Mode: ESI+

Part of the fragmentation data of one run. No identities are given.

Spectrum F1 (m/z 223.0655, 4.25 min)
mz = [160.9876, 188.1019, 190.9997, 191.0947, 194.9433, 207.0297, 208.0325, 209.0106, 210.0174];
i = [5228, 10000, 5911, 4546, 9320, 7727, 4092, 7727, 5228];

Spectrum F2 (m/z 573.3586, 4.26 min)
mz = [144.0794, 167.1064, 174.9937, 283.1757, 315.1375, 417.0789, 437.0113, 480.2025, 494.8694, 505.2409, 557.3139, 571.2781, 571.3137, 573.3634];
i = [369, 396, 383, 356, 422, 383, 462, 422, 369, 409, 462, 765, 1121, 10000];

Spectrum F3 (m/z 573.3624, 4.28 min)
mz = [181.0510, 249.0904, 267.0023, 271.1058, 287.1592, 290.9025, 308.9725, 418.2747, 505.4742, 525.1179, 534.9603, 540.1555, 571.3128, 573.3589];
i = [1898, 963, 878, 1190, 822, 1190, 822, 737, 822, 822, 793, 793, 1813, 10000];

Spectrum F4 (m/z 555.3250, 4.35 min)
mz = [177.1092, 187.0304, 191.0913, 210.1253, 286.0419, 355.0569, 466.8628, 519.3354, 551.7946, 552.3151, 552.5492, 552.8112, 553.3116, 555.3218];
i = [781, 838, 1214, 1185, 896, 838, 1041, 1098, 867, 4653, 1011, 1965, 983, 10000];

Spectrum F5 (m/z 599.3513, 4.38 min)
mz = [227.9821, 272.1304, 277.2216, 321.2464, 431.2208, 462.1599, 485.4579, 551.2905, 572.2728, 596.3418, 596.8481, 597.3523, 597.8121, 599.3528];
i = [975, 894, 975, 922, 1708, 1030, 922, 1030, 948, 3225, 2683, 1464, 1030, 10000];

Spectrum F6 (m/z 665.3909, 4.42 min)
mz = [151.0061, 235.0772, 251.0136, 288.0902, 321.2582, 471.9619, 476.4860, 566.5477, 569.1537, 593.2059, 656.8806, 661.2908, 662.3638, 665.3966];
i = [1111, 980, 1111, 1013, 2124, 1144, 1274, 1046, 1471, 1471, 1209, 1438, 1340, 10000];

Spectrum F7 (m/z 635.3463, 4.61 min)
mz = [215.1257, 216.1146, 355.2110, 391.2386, 441.7609, 492.0294, 516.6575, 541.3195, 577.9781, 595.7114, 632.3520, 633.3737, 633.8339, 635.3422];
i = [2732, 1171, 1442, 931, 961, 961, 1051, 1141, 1021, 931, 1742, 1982, 2343, 10000];

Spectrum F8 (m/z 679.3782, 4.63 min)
mz = [89.0614, 177.0950, 189.1050, 215.1302, 259.1653, 261.0410, 389.1749, 570.9059, 676.3763, 676.9002, 677.3593, 677.4124, 677.8708, 679.3703];
i = [1125, 1155, 912, 3313, 1003, 912, 1246, 1003, 1459, 1094, 1611, 1793, 1824, 10000];

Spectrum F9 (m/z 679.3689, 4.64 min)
mz = [171.1339, 215.1072, 215.1292, 285.1394, 365.0353, 520.9613, 552.9892, 585.8701, 639.3615, 657.3782, 676.3537, 676.8385, 676.8824, 679.3691];
i = [1783, 1783, 3945, 1783, 1730, 2271, 1946, 1838, 2271, 2000, 2703, 3242, 2974, 10000];

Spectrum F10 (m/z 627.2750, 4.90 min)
mz = [125.9834, 245.9273, 263.0826, 292.9821, 331.9506, 395.9677, 442.0589, 494.3107, 542.0075, 623.0203, 623.8409, 624.0369, 625.0294, 625.3658];
i = [656, 608, 752, 592, 1056, 896, 608, 640, 848, 736, 720, 10000, 992, 592];

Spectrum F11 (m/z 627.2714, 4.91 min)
mz = [167.9732, 245.9585, 287.9479, 439.1967, 468.9330, 481.7971, 541.0201, 542.0081, 593.3501, 623.0319, 624.0343, 625.0381, 625.3281, 627.2733];
i = [611, 593, 611, 803, 628, 768, 628, 873, 593, 1169, 10000, 1047, 628, 1256];

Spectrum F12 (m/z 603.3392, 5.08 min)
mz = [189.1120, 227.1302, 228.1267, 245.1353, 397.2236, 398.2318, 415.2357, 416.2344, 416.2802, 567.3060, 585.3209, 586.3192, 600.3396, 601.3599];
i = [1233, 6201, 1703, 861, 2466, 1389, 10000, 1840, 861, 2739, 2466, 2152, 1292, 939];

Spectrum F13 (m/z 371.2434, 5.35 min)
mz = [145.9390, 177.0014, 229.9229, 271.9306, 298.9818, 305.1557, 320.0080, 348.0122, 349.0124, 350.0072, 353.2434, 356.2505, 358.0138, 369.2953];
i = [4059, 4059, 6670, 5073, 4349, 4349, 4059, 10000, 4640, 6955, 6089, 4785, 5944, 4927];

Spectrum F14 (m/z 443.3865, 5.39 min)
mz = [116.0726, 174.9998, 197.1849, 351.4173, 366.2934, 366.9177, 367.9378, 384.3096, 395.1412, 425.2992, 427.2719, 433.2278, 441.3740, 443.3847];
i = [779, 872, 841, 966, 1059, 903, 841, 1121, 810, 1433, 903, 872, 841, 10000];

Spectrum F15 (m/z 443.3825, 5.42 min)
mz = [81.0593, 93.0689, 167.1046, 203.0548, 214.1038, 355.2207, 382.1048, 384.3176, 395.1619, 417.5108, 431.0448, 441.2980, 441.4387, 443.3864];
i = [517, 496, 537, 682, 537, 620, 496, 1984, 496, 723, 661, 599, 909, 10000];

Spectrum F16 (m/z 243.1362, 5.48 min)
mz = [170.9644, 174.0898, 183.1025, 184.9221, 184.9912, 197.9998, 207.1503, 221.1268, 243.1364];
i = [633, 886, 728, 759, 601, 696, 1140, 854, 10000];

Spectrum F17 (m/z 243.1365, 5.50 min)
mz = [121.0626, 133.0130, 139.9686, 167.0250, 173.0920, 196.0308, 217.0730, 219.0533, 231.1473, 243.1367];
i = [693, 582, 859, 582, 803, 831, 1357, 554, 776, 10000];

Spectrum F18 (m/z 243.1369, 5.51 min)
mz = [124.0646, 130.9779, 183.0467, 217.0656, 220.0981, 226.1773, 233.0321, 243.1373];
i = [407, 509, 509, 432, 942, 738, 636, 10000];

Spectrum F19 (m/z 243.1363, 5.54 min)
mz = [76.9245, 171.0952, 174.0756, 196.0357, 234.0643, 243.1372];
i = [721, 721, 1821, 1031, 550, 10000];

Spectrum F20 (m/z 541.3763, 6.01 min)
mz = [133.0866, 189.1086, 243.1224, 247.1694, 255.0855, 269.1782, 339.7422, 345.9000, 538.2804, 538.3176, 538.8427, 539.3177, 539.8291, 541.3699];
i = [938, 1111, 938, 1146, 938, 1042, 1042, 1146, 1007, 1320, 1007, 3193, 1284, 10000];

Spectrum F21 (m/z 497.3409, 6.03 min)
mz = [104.1105, 106.0859, 119.0872, 177.1118, 184.0809, 197.0457, 213.1133, 255.2040, 306.8745, 494.7921, 495.2870, 495.3221, 495.8184, 497.3441];
i = [1328, 1003, 894, 1030, 1084, 840, 840, 759, 1084, 1788, 2032, 1219, 1111, 10000];

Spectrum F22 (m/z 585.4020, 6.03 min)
mz = [89.0607, 273.0958, 289.1816, 427.2317, 495.0499, 504.5817, 513.5333, 531.3628, 545.1472, 555.1938, 559.6458, 567.3735, 582.8383, 585.3938];
i = [892, 892, 955, 1210, 955, 1242, 955, 1051, 923, 955, 955, 923, 892, 10000];

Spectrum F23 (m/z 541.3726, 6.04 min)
mz = [145.0660, 190.9078, 209.1023, 227.2184, 233.0789, 283.0819, 318.2897, 326.9863, 347.7482, 356.9108, 470.1176, 484.2075, 539.3448, 541.3658];
i = [1212, 1121, 1333, 1243, 909, 970, 1243, 1061, 1152, 1030, 939, 1273, 1818, 10000];

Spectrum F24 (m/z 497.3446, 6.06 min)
mz = [111.0907, 133.0649, 137.0950, 184.0746, 197.1042, 213.1022, 227.1990, 228.2009, 281.1978, 349.8965, 358.1575, 494.7968, 495.3018, 497.3435];
i = [1049, 853, 918, 4917, 1180, 820, 1344, 1541, 820, 885, 820, 853, 918, 10000];

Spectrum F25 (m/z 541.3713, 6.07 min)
mz = [184.0759, 188.9564, 301.2862, 311.2173, 331.1080, 341.1889, 378.0885, 449.2484, 520.3416, 537.2139, 538.3338, 539.3566, 539.8122, 541.3728];
i = [818, 895, 742, 716, 870, 793, 742, 895, 742, 767, 921, 1432, 767, 10000];

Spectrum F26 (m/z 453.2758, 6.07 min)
mz = [89.0533, 117.9999, 125.0033, 193.0267, 227.1958, 233.2224, 241.0005, 325.1516, 329.8619, 337.1964, 370.2307, 431.0607, 438.0967, 442.2557];
i = [8543, 4791, 5000, 4791, 10000, 4584, 4791, 5000, 5625, 7917, 5209, 4375, 5000, 4791];

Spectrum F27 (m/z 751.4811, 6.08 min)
mz = [161.0941, 277.9452, 325.2542, 409.0949, 422.9676, 521.2875, 551.3024, 691.9299, 711.3447, 725.1973, 735.3696, 749.4506, 749.5027, 751.4856];
i = [740, 740, 740, 944, 893, 765, 867, 791, 867, 765, 765, 1913, 1454, 10000];

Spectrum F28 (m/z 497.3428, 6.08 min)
mz = [106.0945, 133.9724, 153.0851, 158.9234, 184.0667, 217.1096, 279.0855, 391.1833, 403.2177, 461.1804, 478.3209, 486.3091, 488.2952, 497.3485];
i = [580, 522, 522, 561, 1219, 542, 522, 580, 580, 561, 677, 696, 677, 10000];

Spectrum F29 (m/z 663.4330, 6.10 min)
mz = [121.0981, 177.1187, 233.0745, 322.2001, 439.3248, 473.2811, 598.6000, 602.0618, 641.2793, 643.4515, 659.9025, 661.3896, 661.8926, 663.4314];
i = [352, 366, 352, 352, 640, 379, 352, 379, 392, 366, 392, 1345, 692, 10000];

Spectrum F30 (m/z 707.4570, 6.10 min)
mz = [119.0869, 145.0373, 190.0921, 318.9402, 601.5362, 614.0651, 644.0076, 645.0107, 657.6920, 680.2913, 704.4189, 705.4291, 705.4612, 707.4590];
i = [704, 704, 1019, 728, 947, 947, 1918, 922, 1019, 874, 1213, 825, 922, 10000];
